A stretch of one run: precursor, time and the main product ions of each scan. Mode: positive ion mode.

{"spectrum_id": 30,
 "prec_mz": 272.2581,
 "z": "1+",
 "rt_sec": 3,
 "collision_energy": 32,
 "peak_list": [[237.2211, 100], [57.0701, 72], [255.2317, 68], [69.0698, 60], [219.2106, 58], [95.0853, 54], [81.0698, 51], [83.0856, 50], [135.1164, 40], [121.1010, 40], [71.0855, 40], [255.1223, 35], [55.0544, 34], [93.0699, 32], [109.1009, 32], [149.1327, 31], [97.1013, 31], [67.0542, 30], [123.1165, 27], [111.0442, 24], [107.0853, 24], [97.0647, 23], [167.1063, 21], [85.1012, 21], [139.1118, 20], [236.2090, 17], [111.0802, 16], [163.1480, 16], [115.0755, 15], [109.0645, 14], [125.0962, 14], [70.0732, 14], [237.1126, 13], [137.1324, 13], [123.0802, 13], [171.1385, 13]]}

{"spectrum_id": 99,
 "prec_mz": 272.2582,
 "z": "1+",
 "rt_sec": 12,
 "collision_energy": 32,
 "peak_list": [[255.2315, 100], [237.2207, 99], [57.0700, 86], [219.2101, 85], [69.0698, 70], [71.0854, 69], [83.0855, 68], [81.0698, 68], [95.0853, 66], [121.1009, 52], [135.1163, 49], [97.1010, 46], [111.0441, 37], [55.0544, 37], [109.1012, 37], [93.0700, 37], [255.1230, 35], [139.1118, 34], [67.0543, 32], [107.0855, 32], [123.1168, 31], [149.1324, 31], [85.1012, 31], [97.0647, 27], [163.1486, 27], [111.0806, 24], [213.9911, 24], [79.0543, 23], [125.0961, 23], [123.0804, 22], [96.0889, 20], [167.1072, 20], [236.2086, 19], [99.0439, 19], [109.0647, 19], [101.0600, 18]]}

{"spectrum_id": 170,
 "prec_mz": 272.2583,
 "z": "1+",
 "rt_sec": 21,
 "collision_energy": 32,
 "peak_list": [[237.2213, 100], [57.0700, 85], [255.2313, 84], [81.0697, 75], [219.2110, 73], [69.0696, 73], [83.0854, 62], [71.0855, 51], [95.0854, 51], [97.1011, 44], [97.0648, 44], [55.0544, 41], [121.1012, 39], [67.0543, 39], [111.0441, 38], [93.0700, 36], [255.1226, 36], [107.0858, 36], [109.1013, 35], [149.1323, 34], [167.1063, 33], [135.1167, 32], [214.0038, 31], [85.1012, 30], [96.0889, 27], [139.1114, 26], [123.1169, 24], [125.0963, 23], [218.1980, 22], [111.0804, 22], [123.0805, 21], [147.1171, 20], [115.0754, 19], [105.0701, 19], [236.2089, 19], [70.0733, 17]]}

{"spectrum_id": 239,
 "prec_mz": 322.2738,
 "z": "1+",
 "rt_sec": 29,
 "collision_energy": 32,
 "peak_list": [[322.2782, 100], [81.0697, 62], [69.0697, 60], [95.0853, 58], [109.1010, 54], [215.7661, 42], [83.0854, 40], [305.2471, 38], [67.0541, 37], [93.0697, 37], [121.1004, 33], [55.0543, 29], [105.0694, 26], [107.0848, 24], [123.0802, 24], [91.0544, 24], [119.0850, 24], [57.0699, 21], [97.0649, 20], [305.1770, 20], [245.2258, 19], [79.0541, 18], [263.2363, 18], [62.0889, 18], [300.9953, 18], [71.0850, 17], [267.7611, 16], [219.7766, 16], [194.9338, 16]]}

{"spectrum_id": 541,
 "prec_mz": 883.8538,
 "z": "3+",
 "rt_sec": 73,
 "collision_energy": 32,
 "peak_list": [[813.4669, 100], [813.1335, 70], [813.8008, 63], [814.1340, 28], [883.8445, 14], [1219.6925, 8], [528.2406, 7], [1219.1940, 6], [227.1026, 6], [298.1396, 6], [1221.6940, 6], [1119.6401, 6], [560.3250, 5], [195.1127, 5], [185.1642, 5], [1061.6465, 5], [183.1490, 5], [1220.1818, 5], [317.1458, 4], [213.1589, 4], [471.2169, 4], [765.4227, 4], [765.9221, 4], [338.1823, 4], [1062.1528, 4], [560.8245, 4], [199.1074, 4], [1222.6969, 3], [1118.6339, 3], [1120.6442, 3], [1116.2812, 3], [1171.1702, 3], [559.8233, 3], [814.4525, 3], [211.1442, 3], [1062.6464, 3]]}

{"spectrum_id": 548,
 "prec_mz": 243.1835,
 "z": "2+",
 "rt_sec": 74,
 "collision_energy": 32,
 "peak_list": [[243.1826, 100], [102.0912, 90], [302.1959, 42], [123.1166, 31], [193.1381, 30], [62.0601, 14], [81.0698, 12], [202.1068, 8], [345.2382, 8], [424.3061, 7], [85.0648, 5], [57.0700, 5], [97.0647, 4], [303.1995, 4], [193.6393, 4], [84.0806, 4], [95.0855, 4], [128.1064, 4], [215.1510, 3], [103.0947, 3], [67.0542, 3], [173.1218, 3], [123.0806, 3], [115.0752, 2], [145.0494, 2], [121.1010, 2], [109.0646, 2], [167.0702, 2], [184.1692, 2]]}

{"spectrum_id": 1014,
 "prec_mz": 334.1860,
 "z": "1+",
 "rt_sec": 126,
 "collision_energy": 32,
 "peak_list": [[97.0646, 100], [99.0439, 64], [334.1813, 60], [113.0593, 50], [101.0595, 47], [115.0751, 39], [157.0854, 32], [109.0645, 28], [95.0855, 27], [123.0803, 27], [69.0696, 25], [111.0802, 23], [169.0854, 22], [131.0701, 21], [81.0699, 20], [55.0543, 20], [123.1165, 20], [59.0492, 19], [109.1009, 16], [57.0337, 15], [111.0441, 14], [85.0647, 13], [99.0798, 13], [149.0598, 12], [141.0910, 12], [79.0542, 11], [83.0855, 11], [73.0649, 11], [71.0490, 11], [121.1013, 11], [67.0543, 11], [171.1011, 10], [93.0699, 10], [127.0754, 10], [95.0492, 10], [83.0492, 10]]}

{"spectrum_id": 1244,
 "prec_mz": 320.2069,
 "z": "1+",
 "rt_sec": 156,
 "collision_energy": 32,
 "peak_list": [[73.0647, 100], [97.0647, 80], [101.0595, 53], [99.0439, 41], [113.0594, 39], [115.0752, 38], [59.0493, 34], [85.0647, 26], [55.0545, 25], [123.0801, 25], [71.0491, 25], [95.0854, 24], [69.0699, 22], [109.1008, 22], [57.0336, 19], [131.0702, 18], [81.0697, 16], [67.0541, 16], [111.0800, 15], [214.1831, 15], [87.0439, 13], [141.0908, 12], [155.1066, 12], [109.0644, 12], [99.0805, 12], [125.0594, 12], [93.0697, 11], [83.0489, 11], [121.1008, 11], [137.0958, 10], [173.1168, 10], [300.9832, 10], [69.0333, 10], [107.0857, 9], [79.0544, 9], [139.0752, 9]]}

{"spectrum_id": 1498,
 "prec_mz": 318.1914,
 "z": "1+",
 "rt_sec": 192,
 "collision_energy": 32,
 "peak_list": [[97.0647, 100], [99.0440, 93], [101.0596, 51], [157.0857, 43], [301.1645, 43], [115.0752, 43], [113.0595, 38], [95.0853, 35], [123.0802, 34], [69.0698, 27], [137.0959, 23], [109.1011, 22], [109.0647, 22], [283.1530, 21], [111.0803, 19], [121.1010, 16], [169.0860, 16], [59.0493, 15], [55.0545, 15], [81.0700, 15], [99.0802, 15], [83.0856, 14], [95.0488, 14], [300.2022, 13], [141.0906, 12], [73.0645, 12], [111.0438, 11], [85.0645, 11], [165.0904, 11], [107.0852, 11], [143.0696, 11], [127.0749, 10], [67.0540, 10], [183.1006, 10], [57.0335, 10], [225.1118, 10]]}

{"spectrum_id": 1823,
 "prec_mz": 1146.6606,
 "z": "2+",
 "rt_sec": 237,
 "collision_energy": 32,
 "peak_list": [[184.0729, 100], [198.0884, 22], [550.3271, 10], [1148.6569, 8], [863.4959, 8], [1146.6761, 8], [240.0990, 7], [185.0765, 6], [590.3160, 6], [351.2180, 5], [386.0618, 5], [568.3361, 5], [591.3170, 5], [534.2821, 5], [863.9941, 4], [670.2744, 4], [551.3300, 4], [262.9561, 4], [348.0487, 3], [385.2763, 3], [531.2487, 3], [1135.6808, 3], [1158.6576, 3], [322.0312, 3], [569.3469, 3], [1157.6543, 3], [288.9737, 3], [1136.6752, 3], [204.0640, 3], [215.1049, 2], [535.2888, 2], [330.0365, 2], [352.2214, 2], [582.3539, 2], [306.9844, 2], [864.5031, 2]]}

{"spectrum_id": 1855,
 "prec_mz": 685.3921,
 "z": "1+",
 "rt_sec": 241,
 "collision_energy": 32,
 "peak_list": [[685.3928, 100], [339.2879, 2], [340.2930, 1], [123.0805, 1], [95.0854, 1], [69.0698, 1], [121.1009, 1], [81.0700, 1], [67.0542, 1], [97.0646, 1], [107.0854, 1], [184.0733, 1], [109.1009, 1]]}

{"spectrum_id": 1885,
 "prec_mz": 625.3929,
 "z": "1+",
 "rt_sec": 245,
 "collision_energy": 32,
 "peak_list": [[625.3924, 100], [184.0729, 1], [199.0934, 1], [111.0415, 1], [155.0689, 1], [123.0809, 1], [287.1475, 1], [375.2000, 1], [553.2991, 1], [127.0372, 1], [271.1533, 1], [215.0901, 1], [83.0107, 1], [97.0654, 1]]}

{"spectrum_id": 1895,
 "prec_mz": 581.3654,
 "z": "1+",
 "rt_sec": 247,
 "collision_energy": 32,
 "peak_list": [[581.3654, 100], [523.2171, 2], [300.9961, 2], [155.0676, 1], [111.0415, 1], [171.0621, 1], [86.0962, 1], [331.1728, 1], [123.0803, 1], [162.9553, 1], [199.0936, 1], [243.1205, 1], [97.0648, 1], [127.0361, 1], [509.2730, 1], [112.0493, 1]]}

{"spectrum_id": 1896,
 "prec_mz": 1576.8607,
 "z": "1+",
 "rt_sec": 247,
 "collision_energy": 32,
 "peak_list": [[526.2916, 100], [385.2730, 83], [527.2955, 4], [119.0852, 4], [386.2776, 3], [131.0850, 3], [117.0698, 2], [145.1012, 2]]}

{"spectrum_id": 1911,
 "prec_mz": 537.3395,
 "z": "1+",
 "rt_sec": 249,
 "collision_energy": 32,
 "peak_list": [[537.3387, 100], [111.0417, 2], [127.0363, 1], [123.0801, 1], [184.0730, 1], [199.0940, 1], [287.1458, 1], [113.0596, 1], [97.0646, 1], [171.0625, 1], [109.1012, 1], [465.2504, 1], [95.0852, 1], [186.0849, 1], [156.0757, 1], [99.0437, 1], [107.0851, 1]]}

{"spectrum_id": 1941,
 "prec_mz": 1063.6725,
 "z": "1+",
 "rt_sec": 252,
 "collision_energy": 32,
 "peak_list": [[184.0729, 100], [1063.6725, 44], [86.0963, 17], [124.9995, 10], [544.3387, 10], [520.3387, 10], [104.1068, 3]]}

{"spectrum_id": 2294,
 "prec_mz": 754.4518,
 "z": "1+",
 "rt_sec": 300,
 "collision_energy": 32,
 "peak_list": [[184.0728, 100], [86.0963, 16], [754.4496, 13], [124.9995, 9], [704.4136, 6], [686.4028, 6], [670.4089, 4], [60.0808, 3], [222.0891, 3]]}

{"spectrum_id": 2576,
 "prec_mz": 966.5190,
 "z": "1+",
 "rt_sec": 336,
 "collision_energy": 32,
 "peak_list": [[184.0728, 100], [966.5164, 28], [86.0963, 19], [124.9995, 11], [580.3594, 9], [487.3523, 3], [480.3068, 3], [626.3654, 3], [770.4067, 2]]}

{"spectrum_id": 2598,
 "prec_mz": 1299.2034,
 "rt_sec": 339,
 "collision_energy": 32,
 "peak_list": [[714.3125, 100], [498.2366, 100], [1070.4591, 65], [454.2278, 62], [806.4194, 50], [613.2609, 46], [1071.4576, 40], [884.3832, 39], [715.3154, 37], [783.3350, 34], [1289.9185, 27], [413.1800, 25], [499.2386, 25], [807.4241, 24], [1296.9333, 21], [1296.6984, 20], [1293.8210, 19], [885.3882, 18], [866.3631, 18], [437.2032, 16], [457.2800, 16], [615.3203, 16], [1072.4513, 15], [1222.0125, 15], [1247.1012, 14]]}

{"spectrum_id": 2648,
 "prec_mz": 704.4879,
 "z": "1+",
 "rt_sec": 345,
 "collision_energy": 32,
 "peak_list": [[184.0728, 100], [86.0963, 22], [124.9995, 10], [521.3422, 9], [645.3367, 4], [60.0808, 4], [104.1069, 2]]}

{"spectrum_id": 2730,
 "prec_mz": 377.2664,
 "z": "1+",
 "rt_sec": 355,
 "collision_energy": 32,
 "peak_list": [[377.2654, 100], [300.9961, 1]]}

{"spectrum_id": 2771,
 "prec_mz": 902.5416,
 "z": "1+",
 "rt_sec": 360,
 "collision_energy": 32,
 "peak_list": [[184.0728, 100], [902.5402, 22], [86.0963, 20], [124.9995, 11], [784.4765, 6], [104.1068, 2]]}

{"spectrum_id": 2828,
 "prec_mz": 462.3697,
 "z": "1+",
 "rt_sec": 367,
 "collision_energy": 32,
 "peak_list": [[184.0728, 100], [86.0963, 15], [124.9995, 10], [462.3662, 5], [60.0808, 3]]}

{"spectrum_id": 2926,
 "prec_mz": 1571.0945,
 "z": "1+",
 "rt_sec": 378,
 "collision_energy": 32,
 "peak_list": [[1047.7343, 100], [184.0728, 58], [524.3695, 37], [506.3592, 9], [124.9994, 6], [1048.7328, 6], [1571.0966, 5], [116.4095, 3]]}

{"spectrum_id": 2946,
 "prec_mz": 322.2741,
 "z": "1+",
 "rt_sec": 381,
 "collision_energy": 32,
 "peak_list": [[95.0856, 100], [300.9723, 74], [69.0698, 66], [81.0699, 64], [301.0126, 54], [97.0646, 50], [99.0438, 49], [93.0700, 47], [111.0804, 46], [113.0593, 43], [305.2476, 43], [85.0645, 43], [79.0543, 42], [121.1013, 41], [83.0853, 40], [109.1006, 39], [57.0698, 36], [83.0490, 36], [123.0808, 36], [107.0853, 36], [161.9112, 35], [67.0540, 34], [69.0335, 32], [91.0540, 30]]}

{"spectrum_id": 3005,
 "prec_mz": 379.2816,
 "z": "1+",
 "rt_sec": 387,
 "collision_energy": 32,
 "peak_list": [[379.2810, 100], [301.0064, 1]]}

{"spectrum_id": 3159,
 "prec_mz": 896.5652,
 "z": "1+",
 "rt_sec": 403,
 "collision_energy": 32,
 "peak_list": [[184.0728, 100], [896.5628, 46], [86.0963, 28], [124.9995, 12], [713.4954, 12], [878.5565, 7], [679.4901, 7], [439.3414, 5], [837.4846, 5], [862.5583, 5], [104.1067, 3], [71.0727, 3], [695.4836, 3], [146.9815, 3], [185.0764, 2], [81.0698, 2], [95.0853, 2], [71.0490, 2]]}

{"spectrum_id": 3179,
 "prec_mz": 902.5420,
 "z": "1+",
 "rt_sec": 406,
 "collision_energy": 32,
 "peak_list": [[184.0728, 100], [902.5403, 23], [86.0963, 21], [124.9995, 11], [580.3605, 10], [719.4861, 5], [626.3676, 4]]}

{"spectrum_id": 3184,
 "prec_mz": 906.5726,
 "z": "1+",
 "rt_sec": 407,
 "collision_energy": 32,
 "peak_list": [[184.0728, 100], [906.5709, 26], [86.0963, 21], [124.9995, 11], [746.4609, 4], [674.4388, 3], [104.1069, 2], [506.3593, 2]]}

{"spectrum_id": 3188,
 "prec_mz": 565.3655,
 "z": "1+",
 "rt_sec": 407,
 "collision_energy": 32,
 "peak_list": [[565.3633, 100], [435.3007, 2], [547.3525, 1], [109.1009, 1], [184.0729, 1], [95.0854, 1], [69.0697, 1], [123.1168, 1], [212.9447, 1], [81.0696, 1], [104.1067, 1], [83.0854, 1], [301.1183, 1]]}

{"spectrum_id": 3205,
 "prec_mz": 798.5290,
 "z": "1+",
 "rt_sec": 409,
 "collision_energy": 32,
 "peak_list": [[184.0728, 100], [86.0963, 21], [798.5338, 14], [124.9995, 12], [780.5212, 11], [60.0808, 4], [762.5070, 3], [185.0765, 3], [104.1068, 2]]}

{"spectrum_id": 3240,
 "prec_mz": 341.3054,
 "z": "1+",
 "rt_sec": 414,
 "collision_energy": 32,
 "peak_list": [[95.0854, 100], [263.2368, 82], [81.0698, 74], [109.1010, 62], [281.2472, 48], [299.2577, 48], [83.0854, 45], [69.0698, 43], [67.0542, 41], [245.2264, 39], [57.0700, 36], [97.1011, 36], [123.1166, 35], [235.2415, 30], [71.0855, 30], [209.0783, 29], [123.0801, 22], [97.0648, 18], [239.2368, 17], [121.1009, 17], [55.0544, 15], [137.1320, 15], [137.0957, 14], [111.1170, 14], [85.1010, 13], [107.0855, 11], [183.0627, 11], [151.1483, 11], [109.0647, 11], [93.0701, 11], [229.1910, 10], [99.0436, 10], [119.0855, 9], [149.1327, 8], [147.1171, 8], [133.1010, 8]]}

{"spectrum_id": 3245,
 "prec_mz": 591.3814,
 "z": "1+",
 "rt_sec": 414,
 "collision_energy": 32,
 "peak_list": [[591.3784, 100], [109.1010, 2], [461.3159, 2], [573.3691, 1], [95.0853, 1], [69.0697, 1], [123.0803, 1], [104.1068, 1], [147.8369, 1], [67.0541, 1], [123.1166, 1], [81.0696, 1], [301.0031, 1], [86.0963, 1], [147.8520, 1], [573.4771, 1], [121.1009, 1]]}

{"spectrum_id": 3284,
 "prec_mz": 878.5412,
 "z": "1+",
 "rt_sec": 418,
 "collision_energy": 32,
 "peak_list": [[184.0729, 100], [878.5411, 20], [86.0963, 18], [594.3759, 12], [124.9996, 11], [712.4045, 5], [640.3828, 4]]}

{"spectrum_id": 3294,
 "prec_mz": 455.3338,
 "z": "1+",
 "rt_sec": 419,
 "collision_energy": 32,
 "peak_list": [[455.3329, 100], [455.2184, 2], [455.2516, 1], [455.4835, 1]]}

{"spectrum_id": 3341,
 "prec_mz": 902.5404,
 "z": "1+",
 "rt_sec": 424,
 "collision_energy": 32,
 "peak_list": [[184.0728, 100], [902.5396, 23], [86.0963, 19], [580.3603, 15], [124.9995, 11], [698.3878, 7], [626.3665, 6]]}

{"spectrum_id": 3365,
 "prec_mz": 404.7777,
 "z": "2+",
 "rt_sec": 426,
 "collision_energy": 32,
 "peak_list": [[334.2681, 100], [334.7697, 42], [349.2737, 16], [81.0698, 12], [95.0854, 12], [179.1427, 11], [261.2212, 10], [67.0542, 9], [331.2628, 8], [69.0697, 6], [109.1011, 6], [123.0801, 6], [57.0699, 5], [247.2047, 4], [99.0441, 4], [93.0699, 4], [203.1539, 4], [121.1010, 3], [83.0853, 3], [97.0649, 3], [123.1165, 3], [71.0855, 3], [113.0595, 3], [107.0852, 3], [350.2771, 3], [142.0261, 3], [79.0541, 3], [97.1008, 2], [406.3019, 2], [765.5049, 2], [135.1162, 2], [109.0643, 2], [404.7766, 2], [133.1005, 2], [386.3368, 2], [306.2786, 2]]}

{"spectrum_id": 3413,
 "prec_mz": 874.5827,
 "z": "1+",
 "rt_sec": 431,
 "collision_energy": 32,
 "peak_list": [[184.0728, 100], [86.0963, 19], [874.5831, 19], [124.9995, 11], [856.5743, 3]]}

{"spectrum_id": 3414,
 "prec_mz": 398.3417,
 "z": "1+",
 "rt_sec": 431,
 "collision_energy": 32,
 "peak_list": [[398.3409, 100], [95.0851, 1]]}

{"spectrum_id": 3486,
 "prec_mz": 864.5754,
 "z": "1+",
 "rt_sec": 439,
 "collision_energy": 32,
 "peak_list": [[184.0728, 100], [86.0963, 21], [864.5755, 16], [124.9995, 12], [846.5649, 8], [60.0808, 4], [830.5697, 3], [804.5561, 3]]}

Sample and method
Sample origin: Mus musculus
MS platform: Thermo Q Exactive HF hybrid Orbitrap
Sample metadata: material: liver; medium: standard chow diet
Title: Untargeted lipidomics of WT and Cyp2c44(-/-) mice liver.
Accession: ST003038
